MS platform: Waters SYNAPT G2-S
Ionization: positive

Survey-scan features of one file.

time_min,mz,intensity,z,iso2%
6.32,584.2348,5.0e3,1,19
6.32,422.0994,4.9e3,-,-
6.32,635.1336,4.3e3,-,-
6.32,106.0498,4.1e3,-,-
6.32,544.2641,3.9e3,-,-
6.32,568.2619,3.3e3,-,-
6.32,750.5583,2.5e3,-,-
6.32,441.2374,2.4e3,-,-
6.32,137.1101,2.2e3,-,-
6.32,327.1401,2.1e3,-,-
6.32,137.3063,1.7e3,-,-
6.32,137.2342,1.5e3,-,-
6.40,120.0191,7.7e3,-,-
6.40,585.2798,7.4e3,1,17
6.40,637.2692,5.6e3,-,-
6.40,269.2255,5.4e3,-,-
6.40,677.2413,3.6e3,-,-
6.40,421.2688,3.4e3,-,-
6.40,681.2386,3.4e3,-,-
6.40,137.3152,3.1e3,-,-
6.40,356.0781,3.1e3,-,-
6.40,287.2360,2.5e3,-,-
6.40,137.3248,2.5e3,-,-
6.40,697.2116,2.4e3,-,-
6.40,575.1207,2.4e3,-,-
6.40,317.0622,2.2e3,-,-
6.40,537.1664,2.1e3,-,-
6.40,135.0665,2.1e3,-,-
6.40,304.0437,2.0e3,-,-
6.40,137.3764,1.7e3,-,-
6.40,322.0541,1.2e3,-,-
6.40,327.2886,1.1e3,-,-
6.46,595.2827,7.5e3,-,-
6.46,235.0135,4.1e3,-,-
6.46,633.3543,3.8e3,1,-
6.46,337.2729,3.4e3,-,-
6.46,244.1541,2.1e3,-,-
6.46,393.2386,1.9e3,-,-
6.46,367.0542,1.6e3,-,-
6.46,504.2698,1.5e3,-,-
6.46,137.3502,1.5e3,-,-
6.46,335.0731,1.5e3,-,-
6.46,219.0356,1.3e3,-,-
6.46,780.1485,7.6e2,-,-
6.52,412.2836,3.6e3,1,-
6.52,313.0518,2.2e3,-,-
6.52,430.2938,2.1e3,-,-
6.52,633.2385,2.0e3,1,-
6.52,328.1743,1.6e3,-,-
6.52,796.5303,1.2e3,-,-
6.52,217.1037,1.2e3,-,-
6.52,216.1129,8.9e2,-,-
6.60,290.1951,3.8e3,-,-
6.60,301.1171,3.5e3,-,-
6.60,398.1722,3.4e3,-,-
6.60,354.1830,3.0e3,-,-
6.60,676.2375,2.1e3,-,-
6.60,726.1563,2.0e3,-,-
6.60,255.1127,2.0e3,-,-
6.60,751.2284,1.6e3,-,-
6.60,225.1234,1.1e3,-,-
6.60,193.0990,1.0e3,-,-
6.60,213.1628,8.8e2,-,-
6.60,768.5492,6.8e2,-,-
6.66,386.1436,4.4e3,-,-
6.66,288.1798,3.7e3,-,-
6.66,226.1797,1.8e3,-,-
6.66,786.5869,1.6e3,-,-
6.66,511.2105,1.5e3,-,-
6.66,467.1871,1.4e3,-,-
6.66,557.3253,8.1e2,-,-
6.66,415.2502,6.4e2,-,-
6.66,717.3685,5.9e2,-,-
6.74,319.2407,5.9e3,-,-
6.74,710.1188,5.3e3,-,-
6.74,204.0330,5.2e3,-,-
6.74,264.0536,4.7e3,-,-
6.74,126.0238,4.0e3,-,-
6.74,645.3275,3.9e3,-,-
6.74,149.0597,3.8e3,-,-
6.74,542.2482,3.8e3,-,-
6.74,210.0501,3.3e3,-,-
6.74,162.0411,3.1e3,-,-
6.74,230.0956,3.0e3,-,-
6.74,423.1601,2.8e3,-,-
6.74,209.1317,2.7e3,-,-
6.74,248.0763,2.4e3,-,-
6.74,379.1354,2.3e3,-,-
6.74,678.4143,2.3e3,-,-
6.74,656.1801,1.8e3,-,-
6.74,323.1048,1.5e3,-,-
6.74,279.1149,1.2e3,-,-
6.74,525.3696,8.5e2,-,-
6.74,595.3406,8.4e2,-,-
6.74,521.3416,6.1e2,-,-
6.80,210.1235,4.6e3,-,-
6.80,335.1095,2.4e3,-,-
6.80,266.0738,2.1e3,-,-
6.80,201.0489,1.9e3,-,-
6.80,458.3442,1.2e3,-,-
6.88,281.0082,5.4e3,-,-
6.88,265.0340,5.2e3,-,-
6.88,117.0573,4.7e3,-,-
6.88,130.0651,4.7e3,-,-
6.88,115.0539,4.5e3,-,-
6.88,249.0610,3.3e3,-,-
6.88,283.1244,1.1e3,-,-
6.94,243.0437,3.3e3,-,-
6.94,112.1121,2.8e3,-,-
6.94,633.2542,2.5e3,-,-
6.94,456.3297,2.0e3,-,-
6.94,267.0431,1.8e3,-,-
7.00,561.2691,6.8e3,1,-
7.00,354.1846,3.7e3,-,-
7.08,317.0922,6.4e3,-,-
7.08,322.1205,6.0e3,-,-
7.08,796.5211,5.3e3,1,-
7.08,317.0712,4.9e3,-,-
7.08,436.1287,4.6e3,-,-
7.08,318.0688,4.3e3,-,-
7.08,282.0490,3.7e3,-,-
7.08,228.1702,3.5e3,-,-
7.08,219.0584,3.1e3,-,-
7.08,251.0082,3.1e3,-,-
7.08,820.5204,2.9e3,1,-
7.08,301.0977,2.5e3,-,-
7.08,395.1679,1.5e3,-,-
7.08,248.1500,1.4e3,-,-
7.08,518.3198,1.4e3,-,-
7.08,627.3479,1.4e3,-,-
7.08,824.5499,1.4e3,-,-
7.08,785.3930,1.3e3,-,-
7.08,822.5369,1.2e3,-,-
7.08,560.3076,1.1e3,-,-
7.08,407.1577,7.6e2,-,-
7.08,439.1902,7.1e2,-,-
7.08,787.5919,6.1e2,-,-
7.15,249.1336,7.0e3,1,-
7.15,226.0679,6.2e3,-,-
7.15,615.0862,6.0e3,1,-
7.15,534.2937,5.2e3,1,14
7.15,214.0922,4.7e3,1,-
7.15,144.0656,4.2e3,-,-
7.15,374.1477,3.5e3,-,-
7.15,237.1342,3.0e3,-,-
7.15,381.1764,2.9e3,-,-
7.15,807.1284,2.8e3,1,-
7.15,308.2172,2.7e3,-,-
7.15,323.1240,2.6e3,-,-
7.15,844.5215,2.4e3,-,-
7.15,697.1644,2.4e3,-,-
7.15,381.2483,2.3e3,-,-
7.15,126.0549,2.2e3,-,-
7.15,129.1385,2.2e3,-,-
7.15,169.0972,2.1e3,-,-
7.15,239.1130,1.9e3,-,-
7.15,219.1235,1.9e3,-,-
7.15,558.2927,1.8e3,-,-
7.15,298.1863,1.5e3,-,-
7.15,190.1435,1.4e3,-,-
7.15,171.1492,1.3e3,-,-
7.15,209.0890,1.2e3,-,-
7.15,117.1022,1.2e3,-,-
7.15,409.1821,1.1e3,-,-
7.15,797.5189,1.1e3,-,-
7.15,204.1128,1.0e3,-,-
7.15,783.5585,9.1e2,-,-
7.15,804.5497,9.1e2,-,-
7.15,541.2595,7.5e2,-,-
7.15,664.4499,6.3e2,-,-
7.23,113.1075,4.9e3,-,-
7.23,593.3295,4.7e3,-,-
7.23,301.2153,4.6e3,1,-
7.23,134.1177,4.4e3,-,-
7.23,468.2792,3.1e3,-,-
7.23,178.1435,3.0e3,-,-
7.23,186.0757,2.9e3,-,-
7.23,176.1277,2.7e3,-,-
7.23,344.0650,2.6e3,-,-
7.23,520.3364,2.4e3,-,-
7.23,585.2855,1.8e3,-,-
7.23,780.4572,1.5e3,-,-
7.23,213.1229,1.4e3,-,-
7.23,787.6031,1.2e3,-,-
7.23,112.8958,1.2e3,-,-
7.23,252.0519,9.4e2,-,-
7.23,154.0838,9.1e2,-,-
7.23,486.3097,8.2e2,-,-
7.23,664.4587,8.0e2,-,-
7.23,701.4034,7.6e2,-,-
7.23,149.0228,6.1e2,-,-
7.29,297.1775,3.6e3,-,-
7.29,203.0814,2.6e3,-,-
7.29,102.0550,1.6e3,-,-
7.29,221.0901,1.4e3,-,-
7.29,578.1295,1.3e3,-,-
7.29,176.0653,9.8e2,-,-
7.29,676.2267,7.5e2,-,-
7.37,198.1599,5.2e3,-,-
7.37,453.2076,9.5e2,-,-
